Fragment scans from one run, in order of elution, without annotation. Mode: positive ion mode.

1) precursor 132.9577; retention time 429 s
BEGIN PEAKS
105.002|1000
86.992|753
68.982|449
119.018|170
123.013|144
104.907|98
105.069|69
56.942|60
91.023|49
72.936|41
101.008|37
91.053|34
END PEAKS

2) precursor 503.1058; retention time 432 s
BEGIN PEAKS
299.060|1000
167.055|655
344.975|344
149.044|341
73.046|277
91.057|251
239.094|172
415.035|142
281.050|127
359.026|120
107.966|79
283.030|71
221.084|35
END PEAKS

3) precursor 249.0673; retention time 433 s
BEGIN PEAKS
121.031|1000
122.034|764
128.045|449
129.048|320
111.086|151
82.052|141
203.079|133
83.055|94
110.083|67
93.000|38
56.036|37
END PEAKS

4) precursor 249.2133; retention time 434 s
BEGIN PEAKS
121.031|1000
122.034|878
128.044|577
129.048|355
82.052|180
123.027|180
111.086|143
203.079|131
110.083|119
83.055|116
93.000|46
95.047|41
56.036|36
END PEAKS

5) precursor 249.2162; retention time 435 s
BEGIN PEAKS
121.031|1000
122.034|868
128.045|539
129.048|307
123.027|226
82.052|168
111.086|143
203.079|124
110.083|104
83.055|81
93.000|45
56.036|40
123.036|31
END PEAKS

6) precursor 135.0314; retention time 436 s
BEGIN PEAKS
84.959|1000
56.964|402
102.969|128
70.980|74
88.990|54
107.000|52
END PEAKS

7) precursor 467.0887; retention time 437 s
BEGIN PEAKS
391.057|1000
373.047|847
415.131|672
353.130|563
371.141|420
285.067|382
397.120|250
329.058|236
303.078|214
267.057|202
355.039|178
217.005|170
283.052|165
433.140|161
347.069|150
335.119|148
369.125|128
301.063|122
198.995|117
260.995|115
358.965|90
175.033|87
363.024|83
374.057|83
311.046|79
273.031|75
308.015|70
345.014|65
END PEAKS

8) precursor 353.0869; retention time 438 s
BEGIN PEAKS
251.092|1000
269.102|976
339.219|261
339.071|251
239.092|203
321.210|168
227.019|96
321.061|65
95.085|58
179.168|58
56.965|58
183.029|58
326.688|53
151.941|53
95.124|48
322.073|47
END PEAKS

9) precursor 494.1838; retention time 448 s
BEGIN PEAKS
395.116|1000
494.184|490
305.120|277
280.090|245
377.106|163
107.966|137
297.103|101
80.947|93
279.094|70
172.982|59
177.943|59
79.034|53
END PEAKS

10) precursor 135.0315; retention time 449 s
BEGIN PEAKS
84.959|1000
56.964|426
102.969|132
70.980|81
107.000|60
88.990|60
END PEAKS

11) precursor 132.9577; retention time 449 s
BEGIN PEAKS
105.002|1000
86.992|768
68.982|471
119.018|184
123.013|150
104.907|100
105.069|71
56.942|60
91.023|54
72.937|44
101.008|33
91.053|33
END PEAKS

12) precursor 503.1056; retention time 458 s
BEGIN PEAKS
299.061|1000
167.055|586
149.044|339
91.057|317
344.975|314
73.046|259
239.094|165
415.035|130
359.027|116
281.051|104
283.029|60
107.966|56
END PEAKS

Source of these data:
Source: Homo sapiens
Mass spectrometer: Orbitrap Fusion Lumos
Extract: cold ethanol protein precipitation
Method: C18 HSS T3, positive mode
Material: plasma (NIST RM 8231 suite)
Group: suite 3 material A
Study: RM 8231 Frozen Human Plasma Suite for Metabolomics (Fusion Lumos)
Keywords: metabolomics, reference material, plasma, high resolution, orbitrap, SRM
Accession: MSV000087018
